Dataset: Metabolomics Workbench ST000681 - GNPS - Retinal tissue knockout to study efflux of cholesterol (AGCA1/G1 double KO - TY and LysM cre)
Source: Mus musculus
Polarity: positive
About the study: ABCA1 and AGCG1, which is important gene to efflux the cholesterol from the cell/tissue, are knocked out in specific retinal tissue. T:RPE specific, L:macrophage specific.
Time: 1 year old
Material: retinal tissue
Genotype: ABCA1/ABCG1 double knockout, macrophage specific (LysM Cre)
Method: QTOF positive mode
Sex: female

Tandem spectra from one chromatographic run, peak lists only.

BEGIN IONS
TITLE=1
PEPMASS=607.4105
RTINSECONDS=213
540.425 100
523.400 78
191.108 48
271.117 39
253.108 20
165.091 16
235.096 12
384.338 12
464.385 11
207.102 9
540.478 9
211.096 8
464.362 8
359.031 7
421.328 7
522.409 6
367.266 6
389.267 6
END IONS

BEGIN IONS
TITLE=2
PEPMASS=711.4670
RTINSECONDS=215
579.534 100
413.267 60
219.174 25
694.529 21
711.468 16
59.064 12
414.272 8
480.263 7
694.455 7
694.407 6
463.403 5
480.410 4
480.385 4
694.328 4
301.142 3
451.337 3
321.238 2
694.370 2
END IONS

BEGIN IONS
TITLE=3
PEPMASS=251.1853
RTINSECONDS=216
149.022 100
59.052 84
121.030 54
251.184 35
227.192 34
222.912 27
59.064 15
233.122 14
222.800 13
149.060 5
END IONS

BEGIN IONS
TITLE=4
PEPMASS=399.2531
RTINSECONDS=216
383.331 100
365.337 36
301.138 24
383.294 10
399.252 9
298.305 5
175.016 5
339.331 4
339.364 3
365.267 3
359.245 3
341.244 3
383.159 3
157.103 2
365.134 2
365.142 2
199.075 2
339.224 2
END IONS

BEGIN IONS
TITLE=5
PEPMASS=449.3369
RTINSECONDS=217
59.063 100
449.335 30
383.337 16
365.329 6
301.142 4
END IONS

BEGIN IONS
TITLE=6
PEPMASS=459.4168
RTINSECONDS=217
449.337 100
383.334 34
365.328 15
301.140 10
59.064 8
399.254 6
399.307 5
383.294 4
381.311 3
399.339 3
175.019 3
365.149 3
59.070 2
69.050 2
400.334 2
END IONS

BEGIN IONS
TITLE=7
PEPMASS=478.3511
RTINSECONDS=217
88.114 100
449.341 24
383.336 9
365.330 3
301.141 3
END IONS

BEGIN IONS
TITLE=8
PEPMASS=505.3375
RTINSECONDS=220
381.299 100
59.064 32
423.349 31
341.306 30
505.336 29
492.403 16
359.310 15
475.298 14
363.176 13
397.311 10
419.238 8
492.377 8
307.109 7
397.267 6
267.271 6
359.330 5
149.027 5
423.301 5
END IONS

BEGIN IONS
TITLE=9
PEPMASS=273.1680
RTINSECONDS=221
59.064 100
172.108 21
171.108 21
END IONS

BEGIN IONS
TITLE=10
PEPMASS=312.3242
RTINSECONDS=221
312.324 100
273.173 68
256.269 25
57.073 7
267.185 6
272.326 4
255.121 4
183.107 4
161.098 2
68.991 2
123.077 2
59.051 1
END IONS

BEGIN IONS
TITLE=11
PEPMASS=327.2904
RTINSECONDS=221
312.326 100
256.261 24
273.165 14
273.179 7
175.134 7
309.273 5
57.072 5
295.197 5
312.383 4
71.087 3
310.231 3
309.297 3
59.064 3
256.134 3
251.063 3
239.245 3
183.106 2
174.988 2
END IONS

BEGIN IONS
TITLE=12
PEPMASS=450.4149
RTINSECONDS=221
59.063 100
312.326 43
327.084 21
347.317 17
60.066 13
450.419 9
273.166 9
60.085 8
151.099 7
256.267 6
327.013 5
327.232 5
433.389 4
327.288 3
174.988 3
309.288 3
152.067 3
433.371 3
END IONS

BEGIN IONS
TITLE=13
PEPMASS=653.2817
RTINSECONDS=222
635.323 100
653.278 39
579.266 23
636.328 21
523.197 14
450.342 14
312.324 10
347.317 8
597.224 8
219.172 7
467.138 7
163.112 6
484.364 5
450.414 4
635.397 4
361.095 4
541.155 4
327.080 3
END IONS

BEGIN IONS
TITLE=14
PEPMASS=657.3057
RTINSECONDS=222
657.304 100
635.331 60
653.285 48
636.328 22
579.264 14
523.200 11
597.218 11
450.345 9
541.163 6
467.139 5
580.274 5
312.329 5
347.317 4
653.436 4
524.214 3
653.353 3
219.173 3
361.093 3
END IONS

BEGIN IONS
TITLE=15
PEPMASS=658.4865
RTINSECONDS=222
658.494 100
635.328 84
653.282 54
177.092 40
636.329 36
597.220 12
579.251 11
523.206 10
580.269 10
450.346 10
579.277 8
467.134 7
541.163 7
653.337 5
484.336 5
459.266 4
640.310 4
301.146 4
END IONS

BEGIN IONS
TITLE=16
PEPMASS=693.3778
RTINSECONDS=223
693.379 100
657.308 53
658.487 40
658.310 33
635.326 15
653.289 11
177.091 10
59.064 9
414.269 9
415.274 6
636.327 5
523.201 4
413.266 4
301.140 3
302.144 3
597.229 3
579.263 2
657.139 2
END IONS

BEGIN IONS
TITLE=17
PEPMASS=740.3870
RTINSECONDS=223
693.376 100
657.305 27
658.309 19
658.494 17
414.269 11
635.324 8
415.277 7
413.266 6
653.284 5
88.114 4
636.326 3
302.148 3
301.139 3
597.221 2
END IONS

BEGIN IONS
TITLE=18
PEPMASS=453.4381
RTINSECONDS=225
401.341 100
401.219 29
59.064 23
453.441 19
395.391 13
401.261 10
281.159 9
401.180 8
395.280 8
395.311 8
240.150 7
239.154 6
384.365 6
395.338 6
383.321 6
365.327 5
157.101 4
401.284 4
END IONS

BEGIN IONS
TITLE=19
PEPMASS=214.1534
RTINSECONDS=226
127.088 100
197.125 58
113.033 38
197.145 23
155.088 20
172.985 16
155.075 8
69.078 7
85.028 4
END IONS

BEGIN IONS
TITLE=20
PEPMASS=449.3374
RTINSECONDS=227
59.064 100
413.267 65
449.337 41
429.241 8
415.211 4
301.140 3
391.282 2
END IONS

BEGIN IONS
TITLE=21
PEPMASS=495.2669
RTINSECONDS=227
413.265 100
449.339 60
429.242 13
301.140 4
391.283 4
415.214 3
432.256 2
END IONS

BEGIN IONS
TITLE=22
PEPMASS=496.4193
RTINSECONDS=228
413.266 100
449.335 55
414.272 13
429.247 5
301.142 5
415.213 4
432.333 3
479.403 3
355.294 2
429.228 2
END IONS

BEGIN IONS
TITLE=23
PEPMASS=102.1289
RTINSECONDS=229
102.129 100
60.048 72
60.084 32
END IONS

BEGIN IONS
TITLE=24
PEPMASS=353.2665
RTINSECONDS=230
310.309 100
338.343 83
338.219 33
293.195 21
256.264 14
336.324 12
353.270 10
310.237 10
74.100 9
319.299 7
321.184 6
321.314 6
149.133 5
135.120 5
303.181 5
303.299 4
127.085 4
303.319 4
END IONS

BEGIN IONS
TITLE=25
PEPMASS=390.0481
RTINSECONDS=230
310.311 100
338.343 96
353.290 54
353.336 39
336.320 33
353.307 27
338.218 24
319.296 20
338.241 18
256.256 14
353.238 14
311.293 13
321.192 12
293.191 12
297.278 12
353.257 11
335.329 9
353.187 7
END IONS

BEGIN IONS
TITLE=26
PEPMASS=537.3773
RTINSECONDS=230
385.293 100
338.343 83
310.308 77
403.313 54
353.296 51
338.219 32
129.054 31
353.342 29
390.270 26
321.306 25
147.068 25
537.382 25
353.265 19
353.236 18
353.317 18
293.193 16
390.245 13
496.300 12
END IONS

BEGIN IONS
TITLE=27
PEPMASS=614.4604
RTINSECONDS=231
614.462 100
177.091 49
403.304 15
385.295 15
537.369 11
415.229 6
353.301 6
338.339 6
310.310 6
467.379 5
133.065 5
537.402 4
336.127 4
338.218 3
390.247 2
293.182 2
537.446 2
327.179 2
END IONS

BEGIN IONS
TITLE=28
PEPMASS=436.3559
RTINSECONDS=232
149.025 100
331.213 97
329.189 56
143.154 33
312.329 33
314.149 26
311.300 26
419.374 24
391.277 17
331.236 15
329.280 15
395.142 13
150.031 11
328.999 10
206.089 10
167.027 9
391.296 8
239.239 8
END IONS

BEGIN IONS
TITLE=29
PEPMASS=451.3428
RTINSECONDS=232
59.063 100
436.344 84
451.343 82
331.209 50
149.024 31
419.365 20
60.066 20
329.194 20
436.408 18
391.279 17
312.326 15
329.148 14
60.083 12
167.037 12
436.381 7
395.131 6
433.336 6
392.277 6
END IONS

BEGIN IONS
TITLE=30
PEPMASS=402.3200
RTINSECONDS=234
402.322 100
338.340 56
385.300 23
355.247 12
367.301 9
321.327 8
355.359 8
334.310 7
303.300 7
355.298 7
355.198 6
135.117 6
167.146 5
355.128 5
355.278 4
355.377 4
355.223 4
355.325 4
END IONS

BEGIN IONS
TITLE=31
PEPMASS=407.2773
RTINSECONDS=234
402.323 100
338.339 54
385.303 38
334.317 20
402.347 20
355.289 16
129.104 15
321.317 14
338.218 14
402.401 13
355.115 13
355.138 11
355.346 11
334.299 10
59.063 9
402.179 7
301.139 7
402.288 7
END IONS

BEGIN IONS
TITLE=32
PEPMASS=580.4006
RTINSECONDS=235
149.023 100
391.287 55
563.373 47
119.086 40
580.400 35
301.139 26
302.145 25
402.324 19
167.035 15
279.160 14
407.278 9
338.341 8
429.295 6
385.303 5
195.124 4
402.390 4
408.379 3
408.272 3
END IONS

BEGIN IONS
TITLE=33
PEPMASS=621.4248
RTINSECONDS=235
621.427 100
563.373 91
580.400 57
301.142 46
391.286 42
302.147 40
59.064 17
149.023 13
407.280 11
402.319 10
279.161 9
338.339 8
408.280 6
580.549 6
443.277 5
580.286 5
429.290 5
580.513 5
END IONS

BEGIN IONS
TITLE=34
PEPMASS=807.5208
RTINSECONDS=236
579.535 100
807.529 52
694.540 23
621.427 21
219.174 10
563.363 9
650.452 6
580.409 4
391.281 4
563.389 4
407.255 4
302.147 3
413.271 3
580.553 3
694.452 3
650.494 3
301.141 2
580.291 2
END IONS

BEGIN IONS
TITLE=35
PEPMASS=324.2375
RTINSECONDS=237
239.145 100
319.266 89
245.222 33
163.079 30
289.207 29
115.075 27
239.093 25
307.210 25
319.120 24
59.052 19
149.019 18
319.185 17
241.123 16
319.213 16
87.044 16
173.116 16
319.103 14
279.161 13
END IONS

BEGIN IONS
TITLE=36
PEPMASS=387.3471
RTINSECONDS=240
312.327 100
369.330 12
380.271 11
85.067 7
149.022 5
370.328 4
380.307 4
295.194 4
369.349 4
195.122 4
380.355 3
363.305 3
251.048 3
59.062 2
215.141 2
END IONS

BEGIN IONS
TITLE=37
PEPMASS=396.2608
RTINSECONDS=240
312.326 100
59.063 50
396.261 32
369.337 30
387.239 30
380.280 12
101.060 8
380.352 7
387.329 7
195.122 6
387.210 5
251.051 5
363.310 5
380.335 5
387.349 5
387.194 4
312.283 4
351.234 4
END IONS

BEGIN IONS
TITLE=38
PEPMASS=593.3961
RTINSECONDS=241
430.389 100
297.281 15
593.394 12
174.149 8
430.245 5
409.328 4
392.289 3
156.138 2
END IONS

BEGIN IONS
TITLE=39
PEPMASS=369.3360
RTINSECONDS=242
338.342 100
350.343 58
321.316 15
303.305 8
256.256 6
59.066 4
177.167 4
338.265 4
154.125 4
350.239 3
227.198 3
338.214 2
338.282 2
350.219 2
END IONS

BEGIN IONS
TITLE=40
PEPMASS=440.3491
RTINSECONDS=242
338.340 100
350.341 53
303.293 42
321.316 12
423.322 9
369.370 9
369.284 8
350.208 7
107.075 7
423.386 7
405.369 6
369.346 5
115.075 5
369.325 4
423.287 4
333.307 4
282.276 4
87.048 4
END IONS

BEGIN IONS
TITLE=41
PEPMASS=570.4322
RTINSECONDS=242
338.342 100
177.092 88
303.293 82
442.338 62
350.345 53
425.315 51
440.284 29
440.331 19
440.352 17
321.319 15
425.377 14
375.323 13
423.308 12
133.066 12
369.299 8
407.265 8
423.382 8
369.219 8
END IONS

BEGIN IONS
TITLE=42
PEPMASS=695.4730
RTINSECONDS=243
219.174 100
570.438 86
695.474 74
580.541 72
177.092 44
338.344 32
678.454 29
350.344 18
425.314 17
303.290 16
570.385 15
440.295 13
442.346 10
371.215 8
242.112 7
622.383 7
570.518 7
440.350 6
END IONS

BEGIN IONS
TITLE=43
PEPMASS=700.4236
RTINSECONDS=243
219.174 100
580.540 98
700.427 78
695.480 65
695.358 39
570.437 37
678.447 31
695.548 19
338.340 13
303.294 12
442.345 10
695.398 9
570.379 8
177.092 8
440.339 7
242.113 7
570.489 7
570.346 6
END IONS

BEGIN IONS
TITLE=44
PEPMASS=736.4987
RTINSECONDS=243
700.432 100
580.538 56
219.174 31
736.504 29
695.463 28
700.543 27
695.513 15
570.437 15
678.436 13
678.465 11
695.377 11
695.333 10
570.375 6
570.409 6
700.518 6
338.341 6
659.299 5
570.509 5
END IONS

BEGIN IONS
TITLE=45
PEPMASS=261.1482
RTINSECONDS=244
178.051 100
177.001 97
196.032 67
98.974 64
219.046 63
158.019 58
140.003 57
170.124 49
141.008 42
134.997 41
177.080 38
158.976 36
244.198 33
201.054 30
89.063 27
71.953 24
243.121 22
238.066 22
END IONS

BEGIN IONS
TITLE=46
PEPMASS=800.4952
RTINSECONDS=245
326.341 100
800.497 48
392.287 15
309.228 11
391.283 10
393.293 8
256.263 8
149.024 6
59.064 5
150.027 2
414.270 2
END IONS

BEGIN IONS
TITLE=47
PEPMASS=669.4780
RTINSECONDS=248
669.482 100
357.191 20
357.305 14
59.063 12
340.353 5
219.177 5
357.154 4
279.090 4
340.331 3
357.237 3
391.318 3
357.353 2
325.274 2
652.476 2
343.284 2
322.326 2
413.257 1
652.374 1
END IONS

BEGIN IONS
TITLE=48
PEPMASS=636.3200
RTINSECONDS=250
619.293 100
371.316 47
458.420 12
636.319 12
259.190 10
589.286 5
458.348 3
241.181 3
388.351 3
END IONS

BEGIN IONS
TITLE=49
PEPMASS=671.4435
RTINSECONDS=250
619.293 100
393.297 24
371.318 18
636.325 14
589.279 8
636.448 5
301.140 4
671.444 4
259.188 3
458.422 3
563.235 3
END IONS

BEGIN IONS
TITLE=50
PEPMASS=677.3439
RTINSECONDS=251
619.294 100
393.299 52
677.349 47
371.315 17
671.461 14
636.325 12
301.139 10
59.063 9
589.283 8
458.415 6
671.539 3
636.429 3
636.486 3
579.541 3
563.235 2
654.295 2
END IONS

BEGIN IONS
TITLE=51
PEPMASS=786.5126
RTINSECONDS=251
786.515 100
745.489 33
219.175 21
59.063 8
728.464 5
672.399 1
163.112 1
END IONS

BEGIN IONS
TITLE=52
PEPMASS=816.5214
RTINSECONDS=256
400.377 100
325.309 11
400.251 7
383.352 7
351.324 3
799.621 3
365.343 2
END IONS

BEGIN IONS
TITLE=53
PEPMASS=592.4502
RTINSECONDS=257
326.342 100
350.341 70
592.447 36
405.300 21
149.030 10
284.296 8
309.230 7
405.330 6
149.019 4
350.264 2
405.367 2
END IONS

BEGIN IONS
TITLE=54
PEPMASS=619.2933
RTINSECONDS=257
326.341 100
592.449 78
350.341 54
619.296 34
284.295 11
592.372 10
405.310 10
149.024 8
589.275 7
309.227 7
405.382 6
275.163 5
405.348 5
59.063 2
589.305 2
328.849 2
405.275 2
END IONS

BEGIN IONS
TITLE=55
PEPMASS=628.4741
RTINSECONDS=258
326.343 100
592.446 90
628.478 87
619.291 67
350.340 63
611.436 43
177.091 28
119.087 11
405.297 11
619.383 10
619.413 10
405.337 9
284.294 9
619.441 8
485.341 7
309.234 6
619.502 6
135.080 5
END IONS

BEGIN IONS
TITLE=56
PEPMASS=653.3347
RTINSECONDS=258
653.340 100
647.508 98
184.073 54
628.481 36
447.164 13
326.343 13
619.292 12
592.451 10
647.426 10
611.434 10
350.344 8
647.363 4
59.062 3
391.109 3
353.186 3
485.349 3
177.095 3
589.294 3
END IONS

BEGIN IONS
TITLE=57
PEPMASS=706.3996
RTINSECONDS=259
653.339 100
647.509 57
628.492 18
447.169 13
184.073 11
592.444 7
653.460 6
619.302 6
653.419 4
611.436 4
628.439 4
391.107 4
611.414 4
647.379 4
413.276 3
353.192 3
597.262 3
653.602 3
END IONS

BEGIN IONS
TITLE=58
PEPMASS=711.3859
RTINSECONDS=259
653.337 100
711.391 71
647.514 48
706.470 13
447.169 9
592.442 8
628.479 8
611.431 8
59.063 7
653.453 7
706.372 6
628.520 6
706.431 6
184.072 5
619.300 5
706.395 5
653.496 5
706.547 5
END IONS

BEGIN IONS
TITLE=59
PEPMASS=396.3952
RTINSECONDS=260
59.064 100
396.398 25
379.319 7
101.061 6
379.218 5
118.126 5
379.370 4
129.055 3
153.129 3
189.159 2
95.088 2
163.148 2
END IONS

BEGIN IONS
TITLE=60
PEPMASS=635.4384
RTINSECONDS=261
594.437 100
635.440 79
577.389 71
59.064 9
416.276 9
416.312 8
399.344 7
399.256 6
416.331 6
399.309 5
343.222 5
191.143 4
119.085 4
594.531 4
399.287 4
287.157 4
416.224 3
457.301 3
END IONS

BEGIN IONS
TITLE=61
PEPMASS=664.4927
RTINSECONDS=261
635.445 100
594.447 58
577.386 48
594.395 12
416.315 12
399.320 9
594.553 8
635.515 8
399.243 7
88.113 5
287.160 5
594.282 4
443.321 4
577.429 4
396.325 4
399.256 4
635.379 3
343.219 3
END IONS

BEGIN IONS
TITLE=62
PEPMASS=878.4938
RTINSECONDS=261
878.496 100
693.486 77
635.436 25
577.388 14
664.482 12
594.456 8
594.397 5
635.492 3
664.359 3
664.574 2
443.322 2
399.316 2
END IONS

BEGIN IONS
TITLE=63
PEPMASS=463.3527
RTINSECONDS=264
312.327 100
419.319 87
149.024 30
419.371 23
59.063 19
419.233 16
252.241 15
293.177 11
419.271 8
251.239 8
402.302 6
275.168 5
419.179 5
167.036 3
428.356 2
381.309 2
313.256 2
445.404 2
END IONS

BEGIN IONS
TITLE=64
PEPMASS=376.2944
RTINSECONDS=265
341.307 100
359.311 62
274.981 15
267.281 13
292.996 10
267.261 9
285.276 8
341.259 7
359.346 6
59.061 5
292.976 5
193.201 5
341.190 5
293.196 4
71.091 4
249.255 4
179.183 4
121.101 4
END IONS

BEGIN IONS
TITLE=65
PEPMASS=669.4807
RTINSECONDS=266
669.487 100
376.304 26
341.308 21
376.328 12
359.316 10
59.064 10
376.237 6
376.211 3
391.346 3
285.273 3
394.294 3
292.980 3
376.179 2
341.190 2
394.314 2
267.262 2
359.338 2
301.144 2
END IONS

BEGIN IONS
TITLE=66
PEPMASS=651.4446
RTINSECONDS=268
592.449 100
607.402 22
219.175 9
198.087 7
416.247 6
607.482 3
416.266 3
607.534 3
607.342 3
END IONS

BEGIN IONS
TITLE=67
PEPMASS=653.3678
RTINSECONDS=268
447.166 100
592.450 81
391.105 31
651.447 27
607.408 27
353.186 25
383.197 13
416.254 11
245.094 9
189.030 9
417.157 9
198.088 9
323.177 9
401.203 8
219.176 7
241.064 6
607.479 5
361.093 5
END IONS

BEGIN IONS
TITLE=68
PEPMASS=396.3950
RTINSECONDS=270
338.340 100
360.323 48
59.064 32
321.313 13
163.077 9
303.309 8
355.333 4
301.137 3
351.237 2
355.260 2
END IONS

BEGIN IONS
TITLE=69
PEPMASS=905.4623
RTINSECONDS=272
889.496 100
505.230 34
905.466 18
679.365 14
711.388 12
503.189 7
407.255 5
385.273 2
413.266 2
627.293 2
END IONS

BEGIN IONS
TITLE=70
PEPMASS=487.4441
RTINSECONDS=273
417.159 100
473.222 28
165.032 19
147.021 18
361.095 17
229.003 10
147.117 10
305.035 9
210.991 5
159.019 5
361.189 4
59.063 3
305.131 3
225.067 3
END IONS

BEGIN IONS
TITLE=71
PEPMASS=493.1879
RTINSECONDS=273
417.160 100
493.190 64
473.223 28
223.054 13
361.098 13
241.063 9
165.032 8
305.033 7
229.002 6
159.082 6
361.193 5
147.022 5
487.449 4
102.129 4
147.118 4
210.997 3
287.025 3
417.263 2
END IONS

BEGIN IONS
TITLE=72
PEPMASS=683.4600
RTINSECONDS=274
683.462 100
643.288 52
625.409 39
626.412 34
605.313 22
642.433 18
643.438 13
59.064 11
417.159 3
661.302 2
491.331 2
493.179 2
505.350 1
119.087 1
623.318 1
492.332 1
357.264 1
643.497 1
END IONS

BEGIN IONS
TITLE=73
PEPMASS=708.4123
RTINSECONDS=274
708.416 100
683.464 87
643.291 27
625.411 19
626.415 17
88.114 14
605.318 11
642.435 8
643.442 8
184.072 2
690.495 2
END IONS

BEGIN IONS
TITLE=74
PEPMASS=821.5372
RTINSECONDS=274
708.414 100
683.462 53
708.496 26
821.526 17
643.294 11
625.409 10
626.412 9
786.507 7
605.325 5
350.170 5
568.337 4
184.074 3
643.436 3
642.421 3
643.462 2
219.175 2
END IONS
